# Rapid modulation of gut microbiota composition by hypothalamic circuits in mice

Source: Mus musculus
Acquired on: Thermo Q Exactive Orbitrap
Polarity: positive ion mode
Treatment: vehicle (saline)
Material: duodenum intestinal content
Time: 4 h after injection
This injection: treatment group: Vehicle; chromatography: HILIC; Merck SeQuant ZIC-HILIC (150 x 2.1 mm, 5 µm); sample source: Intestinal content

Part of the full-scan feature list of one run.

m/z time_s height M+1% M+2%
83.0603 13 6.0e7 5 -
83.0604 42 5.1e7 - -
81.0448 45 1.6e7 4 -
520.5084 55 2.0e6 - -
275.1421 59 1.8e6 - -
83.0604 62 1.2e8 5 -
517.3305 65 1.1e7 28 2
500.3037 65 4.6e6 26 3
542.3545 65 3.8e6 28 -
531.3096 65 2.2e6 - -
152.1069 69 7.2e6 - -
593.3328 76 3.2e6 37 -
130.0862 76 2.3e6 6 -
275.1420 79 1.2e7 - -
595.3485 79 7.8e6 33 -
374.2101 79 1.9e6 - -
261.1264 82 3.2e6 9 -
95.0603 85 6.8e6 - -
195.1226 85 5.2e6 - -
140.1069 85 2.2e6 8 -
212.1490 85 2.2e6 - -
130.1590 85 1.8e6 - -
233.0953 89 6.4e6 - -
123.0552 92 6.3e8 7 -
834.6082 92 3.4e7 - -
219.0795 92 3.1e7 - -
531.3423 92 1.7e7 30 -
426.3207 92 8.1e6 25 -
124.0523 92 5.0e6 - -
373.2731 92 4.4e6 - -
355.2625 92 1.9e6 - -
83.0603 95 6.8e7 3 -
205.0640 95 4.4e6 6 4
296.1349 95 2.5e6 - -
424.3052 95 2.5e6 26 -
832.5917 95 1.9e6 - -
342.2382 95 1.8e6 - -
263.1057 99 3.1e6 10 -
220.1177 102 1.8e7 - -
95.0603 102 6.9e6 - -
417.2160 102 4.1e6 - -
542.3543 102 3.8e6 29 -
81.0448 105 1.5e7 - -
716.5662 105 2.5e6 42 -
486.2377 109 6.0e6 23 3
83.0603 112 7.2e7 - -
153.0658 112 2.6e7 8 -
203.1025 112 8.8e6 13 -
177.0657 112 3.2e6 - -
481.3268 112 2.0e6 29 -
330.2018 115 4.0e6 16 -
81.0448 119 1.4e7 - -
83.0604 122 6.4e7 - -
429.2704 122 6.5e6 20 -
183.0763 122 5.4e6 8 -
83.0603 125 6.0e7 - -
249.0900 125 2.2e6 10 -
472.2220 125 1.9e6 23 -
534.2588 128 2.9e6 24 -
669.4136 128 2.8e6 41 9
474.2380 132 8.2e6 21 3
231.1337 142 2.0e6 11 -
83.0603 145 6.4e7 - -
248.1139 145 2.3e6 11 -
86.0599 148 3.5e6 - -
345.1764 152 5.0e6 13 -
170.0810 158 3.1e6 7 -
224.0834 158 2.2e6 12 30
81.0448 165 1.4e7 - -
515.3146 165 6.9e6 28 2
483.3425 165 6.5e6 27 4
150.0583 165 4.8e6 - -
498.2879 165 3.5e6 25 2
466.3158 165 3.4e6 29 -
217.1181 171 2.7e6 9 -
162.0582 175 5.9e7 7 5
166.0652 175 8.7e6 3 4
95.0603 175 7.3e6 - -
500.2485 175 4.1e6 26 -
482.2930 175 3.2e6 27 2
330.2018 175 2.2e6 23 4
81.0447 178 1.5e7 5 -
326.3776 181 1.4e7 23 2
95.0603 181 6.3e6 - -
360.3616 185 4.7e6 - -
304.2995 188 8.0e8 23 2
332.3306 188 3.1e8 25 3
83.0603 188 9.2e7 - -
91.0533 188 1.4e7 - -
76.0735 188 2.0e6 - -
91.0515 188 1.8e6 - -
304.2851 191 3.8e6 - -
276.2683 191 2.8e6 - -
531.3093 197 1.0e7 29 4
61.0416 197 3.5e6 6 -
123.0552 197 2.8e6 - -
61.0398 201 4.1e8 0 -
121.0719 201 5.6e7 - -
238.0989 201 6.7e6 13 31
62.0431 201 5.9e6 - -
62.0368 201 3.9e6 - -
284.3307 204 1.6e7 19 2
515.3145 204 2.2e6 28 -
170.1174 204 1.9e6 11 -
83.0603 210 6.2e7 - -
242.2839 210 1.7e7 18 1
325.2270 210 1.1e7 22 2
144.9820 210 1.9e6 - -
139.0501 210 1.8e6 - -
256.2631 214 2.0e6 16 -
214.2527 217 3.1e7 15 1
258.2787 217 3.4e6 15 -
228.2320 220 3.8e6 15 -
228.2683 223 2.1e7 16 1
81.0448 223 1.5e7 - -
148.0425 223 7.4e6 5 4
95.0603 223 6.7e6 6 -
230.2475 223 6.2e6 14 -
144.9821 223 3.2e6 4 -
221.1105 223 2.2e6 - -
414.3725 223 1.8e6 27 -
200.2372 227 3.3e7 13 -
289.2269 227 2.1e6 18 -
130.1589 230 7.4e6 8 -
182.1902 230 2.5e6 13 -
61.0399 236 3.8e6 - -
238.0990 236 3.6e6 13 30
175.1263 236 2.0e6 - -
122.0963 246 3.6e6 10 -
190.1589 246 3.5e6 - -
61.0399 246 2.8e6 - -
517.3304 249 1.9e7 29 3
500.3037 249 8.3e6 27 3
178.1337 256 7.8e6 11 -
83.0603 262 7.4e7 - -
268.1036 262 2.5e7 11 1
531.3096 262 1.2e7 28 3
136.0617 262 2.3e6 6 -
137.0458 272 2.7e8 6 1
83.0603 272 7.2e7 5 -
273.0839 275 1.3e7 11 -
95.0603 275 6.9e6 - -
138.0428 275 3.9e6 4 -
137.0513 275 1.9e6 - -
137.0404 275 1.9e6 - -
81.0448 279 1.5e7 5 -
114.0662 279 4.9e6 - -
130.0862 279 1.9e6 - -
130.1590 279 1.8e6 - -
189.0869 289 3.3e6 8 -
377.1451 299 5.2e6 18 2
226.1436 299 3.0e6 13 -
144.9821 299 2.8e6 - -
148.0426 299 2.4e6 - -
454.3886 305 1.1e7 29 -
448.3416 305 1.0e7 29 -
428.3729 308 2.4e7 28 4
452.3728 308 6.6e6 29 -
424.3417 312 7.0e7 28 -
426.3572 312 4.6e7 27 -
81.0447 312 1.5e7 - -
95.0603 312 7.1e6 - -
414.3572 312 2.7e6 26 -
194.0671 312 2.1e6 7 -
83.0603 315 9.8e7 5 -
400.3417 315 8.4e7 25 3
398.3261 315 2.2e7 25 -
422.3259 315 6.6e6 24 -
144.9821 315 2.3e6 - -
83.0603 318 8.8e7 5 -
372.3105 318 2.2e7 22 -
370.2948 318 2.1e7 22 -
396.3105 318 1.3e7 25 -
386.3260 318 1.0e7 23 -
382.2947 318 9.2e6 22 -
394.2947 318 4.7e6 23 -
368.2792 321 8.4e6 22 -
344.2791 325 1.2e7 20 -
342.2635 325 5.9e6 19 -
356.2790 325 1.9e6 19 -
316.2478 331 3.5e6 17 -
182.1539 334 7.3e6 12 1
314.2321 334 2.4e6 18 -
146.1175 338 6.0e7 8 -
498.3242 341 2.1e6 28 3
102.1277 344 2.7e6 7 -
258.2060 344 2.3e6 - -
113.1073 354 8.0e6 - -
533.3254 357 2.7e7 30 4
516.2987 357 4.1e6 28 4
128.1069 357 2.2e6 12 -
89.1153 360 3.3e6 2 -
83.0603 366 9.8e7 - -
531.3098 366 2.9e7 30 -
81.0448 366 1.2e7 - -
514.2829 366 4.8e6 29 -
300.2893 370 7.3e6 18 -
156.1382 373 1.7e7 9 -
81.0448 373 1.4e7 - -
95.0603 373 6.4e6 - -
114.0662 373 3.7e6 - -
130.0862 376 1.6e7 7 -
144.9821 376 2.4e6 - -
132.1018 376 2.3e6 6 -
122.0964 383 2.4e7 9 -
105.0698 383 3.3e6 8 -
480.2771 386 2.4e6 30 4
217.1545 386 2.2e6 10 -
302.3048 386 1.8e6 23 -
83.0620 386 1.8e6 - -
260.1853 389 1.1e7 - -
748.5265 389 3.6e6 49 26
84.0807 389 3.2e6 - -
776.5577 389 2.3e6 48 21
83.0603 393 1.5e8 5 -
724.5268 393 2.7e6 43 13
358.2694 393 1.8e6 19 -
792.5526 396 2.2e6 48 19
766.5368 396 1.8e6 47 -
768.5528 399 9.0e6 47 14
246.1697 399 5.3e6 12 -
740.5216 399 4.1e6 44 -
742.5364 403 3.9e6 44 -
744.5529 406 7.7e6 44 12
84.0636 406 7.5e6 - -
344.2539 409 5.2e6 18 -
716.5217 409 4.6e6 44 13
83.0603 413 1.7e8 5 -
116.1069 413 5.5e6 6 -
61.0399 416 2.0e6 - -
279.1699 416 2.0e6 - -
516.2989 419 1.5e7 28 3
245.1856 419 7.3e6 12 -
83.0603 422 1.7e8 5 -
533.3255 422 7.7e7 30 4
232.1541 422 1.7e7 11 -
84.0807 422 3.6e6 6 -
498.2880 422 3.5e6 30 3
480.2774 422 2.2e6 - -
61.0399 426 2.4e6 8 -
144.9820 429 1.9e6 - -
330.2383 432 5.4e6 16 2
114.0913 435 6.8e6 6 -
265.1543 435 6.5e6 15 -
378.2382 435 2.7e6 21 -
100.0756 435 2.6e6 - -
218.1385 442 1.4e8 11 1
137.0457 442 9.4e7 5 -
269.0876 442 7.9e7 11 -
81.0448 442 1.7e7 - -
61.0399 442 1.2e7 - -
328.2225 442 4.2e6 16 -
318.1905 442 1.8e6 17 -
318.2997 445 9.9e6 18 -
427.2910 445 8.7e6 22 -
123.0552 445 5.2e6 - -
114.0661 445 4.9e6 - -
279.1698 445 3.7e6 17 -
102.0661 445 2.5e6 3 -
311.1596 448 5.5e6 16 -
130.1226 448 3.2e6 6 -
144.0804 448 2.1e6 - -
161.1072 452 1.0e7 10 -
130.0862 452 3.3e6 1 -
189.1232 452 3.2e6 9 -
231.1700 455 3.2e7 11 -
100.0756 455 3.1e6 6 -
74.0964 455 3.0e6 5 -
549.3196 455 2.4e6 31 -
229.1544 458 2.1e7 11 -
263.1419 461 2.5e6 12 -
160.1331 465 5.4e8 4 -
495.2962 465 4.7e7 33 5
81.0447 465 1.9e7 5 1
114.0913 465 8.8e6 6 -
61.0399 465 5.3e6 - -
144.9821 465 3.9e6 4 47
316.2225 465 3.5e6 13 -
478.2922 465 3.2e6 23 -
314.2068 465 2.8e6 16 -
161.1304 465 2.1e6 - -
482.3238 468 5.1e7 - -
480.3081 468 1.3e7 26 -
233.1493 468 2.1e6 - -
83.0603 471 1.3e8 5 -
454.2924 471 3.0e7 22 -
435.2598 471 1.2e7 - -
196.0967 471 3.6e6 - -
352.1650 471 2.2e6 - -
343.2950 474 3.6e6 19 -
401.2753 474 2.2e6 21 -
130.0862 474 2.0e6 - -
102.0913 474 1.9e6 6 -
207.1127 478 1.8e7 - -
316.2227 478 3.2e6 - -
132.1018 478 2.1e6 - -
104.1067 481 6.0e6 - -
60.0810 481 5.5e6 - -
104.0706 481 3.6e6 - -
130.1087 481 3.1e6 - -
328.2225 481 2.9e6 17 -
130.1226 481 2.5e6 - -
304.1750 481 2.2e6 - -
808.5836 484 1.8e7 47 -
834.5995 484 9.4e6 50 -
502.3230 484 4.2e6 - -
830.5686 484 4.0e6 - -
766.5737 484 3.2e6 - -
83.0604 488 1.1e8 - -
810.5998 488 2.7e7 47 14
806.5686 488 1.5e7 49 -
782.5693 491 1.1e8 48 26
780.5529 491 3.1e6 44 -
302.2070 494 9.0e6 16 -
756.5528 494 4.8e6 46 -
166.0861 498 2.2e8 10 -
104.1069 498 1.5e8 - -
758.5689 498 1.1e8 47 17
786.5996 498 4.1e7 45 12
84.3957 498 2.9e6 - -
87.3987 498 2.2e6 - -
120.0807 501 3.4e7 - -
176.1133 501 2.2e7 - -
129.1045 501 3.1e6 - -
104.1104 504 4.5e6 - -
207.2068 504 3.9e6 - -
734.5685 504 2.2e6 45 -
104.1069 507 1.3e9 4 -
81.0447 507 1.5e7 - -
105.1040 507 5.2e6 8 -
332.2187 507 3.9e6 13 -
204.1159 507 1.9e6 - -
530.2979 511 1.8e6 21 -
132.1019 514 1.2e9 7 -
139.1189 514 1.2e8 - -
204.1230 514 9.9e7 9 1
114.0661 514 6.5e7 4 -
86.0964 514 3.9e7 5 -
138.1156 514 6.1e6 - -
92.1102 514 4.7e6 - -
133.0990 514 4.5e6 - -
240.1017 514 3.7e6 16 -
373.2441 514 3.6e6 19 -
603.3132 514 3.1e6 - -
159.1126 514 2.9e6 - -
83.0603 517 1.1e8 0 -
138.0912 517 9.5e7 - -
121.0647 517 6.1e7 - -
148.1330 517 7.8e6 - -
366.2017 517 3.7e6 - -
160.1331 517 2.9e6 - -
276.1800 517 2.6e6 - -
288.1916 517 2.4e6 - -
385.2440 517 1.9e6 13 -
146.1174 520 1.1e8 7 -
203.1389 520 3.0e7 10 -
484.3124 520 4.6e6 - -
470.2966 520 3.0e6 - -
276.1437 520 2.6e6 - -
61.0399 520 2.4e6 - -
100.0756 520 1.8e6 - -
133.1052 523 2.8e7 - -
86.0964 523 1.3e7 - -
403.2544 523 7.0e6 20 -
229.1543 523 4.0e6 9 -
237.0865 523 2.1e6 - -
83.0603 527 1.2e8 0 -
703.5744 527 7.0e7 40 9
262.1644 527 6.5e6 12 -
689.5582 527 5.9e6 41 11
78.1737 527 3.7e6 - -
237.1230 530 4.6e6 14 -
568.3392 530 4.5e6 - -
90.0549 530 2.3e6 - -
205.0971 533 1.7e8 12 -
188.0705 533 3.9e7 - -
130.0862 533 2.8e7 - -
544.3394 533 2.1e7 - -
81.0447 533 1.8e7 - -
95.0603 533 7.5e6 - -
123.0552 533 3.5e6 5 -
152.0566 533 2.5e6 - -
248.1489 536 4.9e7 12 -
520.3395 536 3.9e7 28 -
116.1069 536 7.1e6 - -
417.2338 536 2.0e6 - -
233.1493 540 5.8e6 - -
524.3708 543 5.9e7 27 5
522.3552 543 2.4e7 28 -
613.2814 543 3.9e6 26 9
510.3552 543 3.4e6 - -
496.3400 546 2.4e8 27 4
494.3238 546 1.0e7 26 -
118.0862 546 5.2e6 5 -
518.3236 546 2.0e6 34 -
150.0583 550 1.0e8 6 5
156.0720 550 3.4e7 - -
133.0317 550 7.5e6 - -
468.3082 550 2.6e6 - -
482.3239 550 2.3e6 - -
